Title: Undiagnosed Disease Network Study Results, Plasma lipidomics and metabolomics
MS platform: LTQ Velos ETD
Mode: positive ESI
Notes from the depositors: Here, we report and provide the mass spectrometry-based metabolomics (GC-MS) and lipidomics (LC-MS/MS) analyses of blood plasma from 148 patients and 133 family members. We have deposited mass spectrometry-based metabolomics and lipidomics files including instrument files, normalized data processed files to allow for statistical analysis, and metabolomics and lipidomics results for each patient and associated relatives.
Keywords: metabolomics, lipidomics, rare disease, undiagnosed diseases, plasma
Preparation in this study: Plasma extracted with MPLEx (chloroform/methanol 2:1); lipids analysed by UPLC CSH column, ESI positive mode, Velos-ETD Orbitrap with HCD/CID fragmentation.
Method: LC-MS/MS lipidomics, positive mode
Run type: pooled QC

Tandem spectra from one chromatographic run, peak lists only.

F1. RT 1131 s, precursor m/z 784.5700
strong (>30%): 184.113
medium (5-30%): 185.077
weak (<5%): 186.023

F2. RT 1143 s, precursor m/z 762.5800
strong (>30%): 184.074 185.077 186.078
medium (5-30%): 125.000 187.081

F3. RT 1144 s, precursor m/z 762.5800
strong (>30%): 184.052 185.029 186.041
medium (5-30%): 187.048

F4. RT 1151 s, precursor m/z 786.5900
strong (>30%): 184.093
medium (5-30%): 185.048
weak (<5%): 186.054

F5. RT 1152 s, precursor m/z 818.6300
strong (>30%): 184.060 760.675
medium (5-30%): 759.667 780.684 781.737 790.884
weak (<5%): 677.905

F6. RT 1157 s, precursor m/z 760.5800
strong (>30%): 184.072
medium (5-30%): 185.075 186.042

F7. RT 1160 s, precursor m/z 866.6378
strong (>30%): 806.755 808.728
medium (5-30%): 502.432 504.476 584.499 781.641 807.685

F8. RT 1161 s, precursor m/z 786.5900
strong (>30%): 184.051
medium (5-30%): 185.052

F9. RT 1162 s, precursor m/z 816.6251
strong (>30%): 184.056
medium (5-30%): 502.469 504.481 505.393 550.444 674.945 675.726 757.688 758.693

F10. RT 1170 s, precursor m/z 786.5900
strong (>30%): 184.082
medium (5-30%): 185.073

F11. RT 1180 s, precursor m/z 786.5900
strong (>30%): 184.060
medium (5-30%): 185.072 186.079

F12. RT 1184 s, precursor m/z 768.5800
strong (>30%): 184.043
medium (5-30%): 185.034 527.305

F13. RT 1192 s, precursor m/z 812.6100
strong (>30%): 184.094
medium (5-30%): 185.053

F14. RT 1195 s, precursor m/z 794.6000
strong (>30%): 184.066
medium (5-30%): 185.043 527.406 735.613

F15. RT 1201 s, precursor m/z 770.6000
strong (>30%): 184.065
medium (5-30%): 185.042

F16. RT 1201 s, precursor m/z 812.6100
strong (>30%): 184.089
medium (5-30%): 185.046 752.578 753.623 812.605

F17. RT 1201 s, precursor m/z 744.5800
strong (>30%): 184.052
medium (5-30%): 185.038 186.047 503.387

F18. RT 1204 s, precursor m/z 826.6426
strong (>30%): 767.664 768.728
medium (5-30%): 184.019 462.487 464.528 643.742 766.802 791.742 796.643 808.877

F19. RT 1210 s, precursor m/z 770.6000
strong (>30%): 184.046
medium (5-30%): 185.029 186.026

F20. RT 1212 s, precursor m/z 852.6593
strong (>30%): 793.669 794.771
medium (5-30%): 464.430 490.571 734.864 735.681 792.625 817.718 833.803 834.958

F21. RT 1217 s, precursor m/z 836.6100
strong (>30%): 184.057
medium (5-30%): 185.045
weak (<5%): 186.041

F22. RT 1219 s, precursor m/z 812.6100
strong (>30%): 184.043
medium (5-30%): 185.053

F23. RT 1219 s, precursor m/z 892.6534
strong (>30%): 834.692
medium (5-30%): 761.676 833.832

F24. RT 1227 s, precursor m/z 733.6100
strong (>30%): 184.073
medium (5-30%): 185.077 186.078

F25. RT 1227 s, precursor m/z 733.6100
strong (>30%): 184.080
medium (5-30%): 185.101 186.103 715.690

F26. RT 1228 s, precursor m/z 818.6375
strong (>30%): 760.666
medium (5-30%): 184.149 759.643
weak (<5%): 818.630

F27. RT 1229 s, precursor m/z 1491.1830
strong (>30%): 731.650 760.640 943.686
medium (5-30%): 774.667

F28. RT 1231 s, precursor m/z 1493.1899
strong (>30%): 732.677 760.666 761.661 762.701 943.739 944.728 945.737
medium (5-30%): 731.650 733.656 775.703

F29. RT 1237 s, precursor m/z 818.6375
strong (>30%): 760.608
medium (5-30%): 184.062 759.664

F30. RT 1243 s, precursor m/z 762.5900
strong (>30%): 184.074
medium (5-30%): 185.058 186.090

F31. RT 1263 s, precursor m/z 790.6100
strong (>30%): 184.074 185.077 186.078
medium (5-30%): 187.082

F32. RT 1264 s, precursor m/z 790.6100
strong (>30%): 184.043 185.059 186.059
medium (5-30%): 187.080 649.547 747.658

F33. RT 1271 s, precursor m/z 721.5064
strong (>30%): 184.074
medium (5-30%): 185.077 186.078 280.300

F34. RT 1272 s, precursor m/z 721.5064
strong (>30%): 184.040
medium (5-30%): 185.118 186.057 283.315 575.773 580.558 596.586 597.575 703.672 704.676

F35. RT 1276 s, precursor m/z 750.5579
strong (>30%): 184.074
medium (5-30%): 146.982 185.077 186.078 626.521

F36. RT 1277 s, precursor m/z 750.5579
strong (>30%): 184.028 390.235 625.566 626.557
medium (5-30%): 185.149 361.292 364.193 392.375 707.553 732.539

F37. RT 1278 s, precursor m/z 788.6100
strong (>30%): 184.039
medium (5-30%): 185.051

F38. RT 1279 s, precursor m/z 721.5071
strong (>30%): 184.073
medium (5-30%): 185.077 186.078

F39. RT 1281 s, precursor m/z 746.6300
strong (>30%): 184.074 605.620
medium (5-30%): 185.034 603.616 604.709 728.692 746.627

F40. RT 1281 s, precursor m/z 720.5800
strong (>30%): 184.119
medium (5-30%): 185.094 186.130 480.416
weak (<5%): 479.450

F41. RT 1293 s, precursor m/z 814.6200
strong (>30%): 184.038
medium (5-30%): 185.044

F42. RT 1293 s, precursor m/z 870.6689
strong (>30%): 812.756
medium (5-30%): 811.586
weak (<5%): 490.496

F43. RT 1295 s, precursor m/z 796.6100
strong (>30%): 184.060
medium (5-30%): 185.076 527.418 736.711 737.628
weak (<5%): 526.403

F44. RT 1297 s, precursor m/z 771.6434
strong (>30%): 184.036
medium (5-30%): 711.571 753.673

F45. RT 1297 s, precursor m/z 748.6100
strong (>30%): 184.057
medium (5-30%): 185.073 186.068

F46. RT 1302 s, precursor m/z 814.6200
strong (>30%): 184.027
medium (5-30%): 185.003 771.449

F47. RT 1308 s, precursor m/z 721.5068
strong (>30%): 184.028
medium (5-30%): 185.090 597.688 661.553 703.573 704.668
weak (<5%): 591.455 694.659

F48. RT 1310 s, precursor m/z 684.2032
strong (>30%): 149.045 221.085 341.018 355.071 359.029 429.089
medium (5-30%): 225.043 266.284 281.051 285.010

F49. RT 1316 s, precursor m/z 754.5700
strong (>30%): 392.311 393.311 394.296 736.618
medium (5-30%): 361.306 362.296 363.303 735.666

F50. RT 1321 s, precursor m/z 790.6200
strong (>30%): 184.070
medium (5-30%): 185.024 747.514

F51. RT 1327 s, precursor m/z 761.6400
strong (>30%): 184.053
medium (5-30%): 185.093 186.071 743.765

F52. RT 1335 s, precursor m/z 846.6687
strong (>30%): 787.668 788.758
medium (5-30%): 816.753
weak (<5%): 184.155 786.739 833.728

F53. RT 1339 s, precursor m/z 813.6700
strong (>30%): 184.100
medium (5-30%): 185.092 186.081 794.816 795.810

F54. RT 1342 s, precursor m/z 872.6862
strong (>30%): 813.693 814.722 842.590
medium (5-30%): 812.889 833.796 834.868 841.588 843.367 854.884 855.665

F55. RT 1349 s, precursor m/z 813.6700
strong (>30%): 184.083
medium (5-30%): 185.059 186.166 794.807 795.870
weak (<5%): 753.747

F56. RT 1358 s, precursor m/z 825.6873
strong (>30%): 184.044
medium (5-30%): 765.713 766.663 795.582 796.437 807.781

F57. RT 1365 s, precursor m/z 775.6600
strong (>30%): 184.048
medium (5-30%): 185.032 186.079 756.663 757.699

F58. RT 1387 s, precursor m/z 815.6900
strong (>30%): 184.021 797.723
medium (5-30%): 185.016 186.008 691.678
weak (<5%): 756.662

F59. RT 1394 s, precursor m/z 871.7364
strong (>30%): 688.677 812.763 813.750
medium (5-30%): 633.624 687.702 689.745 754.996 835.816 853.970 855.740

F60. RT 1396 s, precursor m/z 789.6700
strong (>30%): 184.052
medium (5-30%): 185.054 770.779 771.815

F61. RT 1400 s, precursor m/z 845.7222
strong (>30%): 184.074
medium (5-30%): 104.107 185.078 264.266 521.330 521.831 612.608 613.608
weak (<5%): 639.377

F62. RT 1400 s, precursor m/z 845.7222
strong (>30%): 816.001 816.752 836.466 837.211
medium (5-30%): 530.213 530.980 630.747 631.776 807.095 827.899

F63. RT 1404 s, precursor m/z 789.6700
strong (>30%): 184.087
medium (5-30%): 185.054 186.046 770.765 771.797

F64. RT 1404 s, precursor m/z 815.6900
strong (>30%): 184.077
medium (5-30%): 185.048 186.047 797.797

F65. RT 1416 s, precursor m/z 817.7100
strong (>30%): 184.059
medium (5-30%): 185.061 186.045 799.764

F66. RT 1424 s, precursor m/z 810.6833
strong (>30%): 184.074
medium (5-30%): 146.982 626.584 627.589 750.575 751.583

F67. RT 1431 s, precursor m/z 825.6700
strong (>30%): 642.607 766.599
medium (5-30%): 146.982 640.601 641.604 765.597 825.675

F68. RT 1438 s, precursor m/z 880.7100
strong (>30%): 184.068
medium (5-30%): 185.045
weak (<5%): 186.053 820.732

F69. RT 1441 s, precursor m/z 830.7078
strong (>30%): 184.041 668.660
medium (5-30%): 185.028 787.612 812.716 813.713
weak (<5%): 186.097 689.622 771.577

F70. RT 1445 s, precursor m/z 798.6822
strong (>30%): 184.073
medium (5-30%): 185.077 264.269

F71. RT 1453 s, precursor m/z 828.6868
strong (>30%): 184.072
medium (5-30%): 768.749 798.490 799.393
weak (<5%): 769.729 810.832

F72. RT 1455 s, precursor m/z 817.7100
strong (>30%): 184.043
medium (5-30%): 185.035 186.072 799.752

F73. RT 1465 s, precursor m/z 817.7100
strong (>30%): 184.014
medium (5-30%): 185.053 186.061 799.778

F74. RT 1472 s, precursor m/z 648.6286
strong (>30%): 630.634 648.635
medium (5-30%): 631.484

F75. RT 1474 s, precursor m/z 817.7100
strong (>30%): 184.028
medium (5-30%): 799.712 817.714

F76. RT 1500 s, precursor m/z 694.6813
strong (>30%): 309.279 311.294
medium (5-30%): 676.659
weak (<5%): 310.309

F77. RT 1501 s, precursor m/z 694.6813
strong (>30%): 309.345 311.296 676.710
medium (5-30%): 634.515 635.370 636.835 658.576 659.592 677.598 686.019

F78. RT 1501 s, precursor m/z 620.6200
strong (>30%): 264.269 265.272 620.628
medium (5-30%): 250.253 251.257 252.270 266.282 282.279 283.283 602.622

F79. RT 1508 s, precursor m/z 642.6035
strong (>30%): 625.580 642.609
medium (5-30%): 341.356 583.447 607.724 624.645
weak (<5%): 369.382 397.367 537.646 582.196

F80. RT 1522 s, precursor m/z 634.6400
strong (>30%): 264.269 265.272
medium (5-30%): 252.269 253.272 266.276 282.280 283.283 284.285 368.389 616.638

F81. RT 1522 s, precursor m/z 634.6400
strong (>30%): 264.313 265.297 615.766 616.662
medium (5-30%): 266.277 604.664
weak (<5%): 603.683

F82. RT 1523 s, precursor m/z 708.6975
strong (>30%): 632.633 650.677 663.530 690.594 691.588
medium (5-30%): 411.341 437.190 648.522 649.724 672.932

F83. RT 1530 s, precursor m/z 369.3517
strong (>30%): 135.115 161.162 175.175 189.186 203.215 233.248 243.269 257.256 259.253 287.316

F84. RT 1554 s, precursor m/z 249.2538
strong (>30%): 132.119
medium (5-30%): 118.108 231.193

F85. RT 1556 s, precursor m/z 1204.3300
strong (>30%): 281.080 355.065 356.156 429.052 430.098 431.168 503.134 504.154 505.219 1187.108

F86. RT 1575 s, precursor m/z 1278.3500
strong (>30%): 280.967 341.021 355.046 357.092 429.057 430.132 431.075 503.099 505.191 1261.235

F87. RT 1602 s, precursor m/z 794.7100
strong (>30%): 494.525 495.532 496.532 497.517 520.533 521.531 548.584 549.570 576.606 577.597

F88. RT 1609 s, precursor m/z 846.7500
strong (>30%): 829.878
medium (5-30%): 547.570 548.585 549.559 574.588 575.604 600.623 601.604 811.830 828.952

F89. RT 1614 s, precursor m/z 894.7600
strong (>30%): 549.532 573.567 575.560 877.825
medium (5-30%): 311.258 547.528 597.556 599.574 621.566 623.560

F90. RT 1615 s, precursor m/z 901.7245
strong (>30%): 621.512
medium (5-30%): 599.538 619.538 622.492 623.525 883.837
weak (<5%): 884.827

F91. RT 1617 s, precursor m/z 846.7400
strong (>30%): 551.590 829.871
medium (5-30%): 549.570 550.597 572.597 573.585 574.608 575.592 601.636 811.874

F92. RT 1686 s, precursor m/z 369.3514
strong (>30%): 135.141 147.108 161.134 189.157 203.173 233.251 243.208 257.195 259.232 287.288

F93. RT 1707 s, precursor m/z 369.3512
strong (>30%): 135.112 147.127 161.150 189.163 203.189 233.208 243.193 257.220 259.246 287.269

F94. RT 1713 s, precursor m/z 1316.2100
strong (>30%): 1316.227
medium (5-30%): 1194.627 1242.170 1272.480 1298.201 1299.441
weak (<5%): 321.349 919.937 955.912 1297.406

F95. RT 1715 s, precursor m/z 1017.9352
strong (>30%): 369.326 649.595
medium (5-30%): 493.430 565.533 647.621 729.669 1017.933

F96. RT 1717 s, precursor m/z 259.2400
strong (>30%): 133.115 147.088 149.129 175.139 189.237 203.171
medium (5-30%): 161.117 163.153 177.164 231.210

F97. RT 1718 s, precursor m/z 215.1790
strong (>30%): 159.177 187.122 215.177
medium (5-30%): 105.142 119.124 121.108 133.093 135.180 145.160 173.183

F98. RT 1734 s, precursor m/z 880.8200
strong (>30%): 578.596 579.593 580.623 581.614 606.667 607.607
medium (5-30%): 551.620 577.595 605.673 863.778

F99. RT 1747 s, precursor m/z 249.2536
strong (>30%): 132.113
medium (5-30%): 118.118 231.093

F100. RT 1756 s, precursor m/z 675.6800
strong (>30%): 306.241 675.673
medium (5-30%): 305.241 307.216
weak (<5%): 369.330 658.517
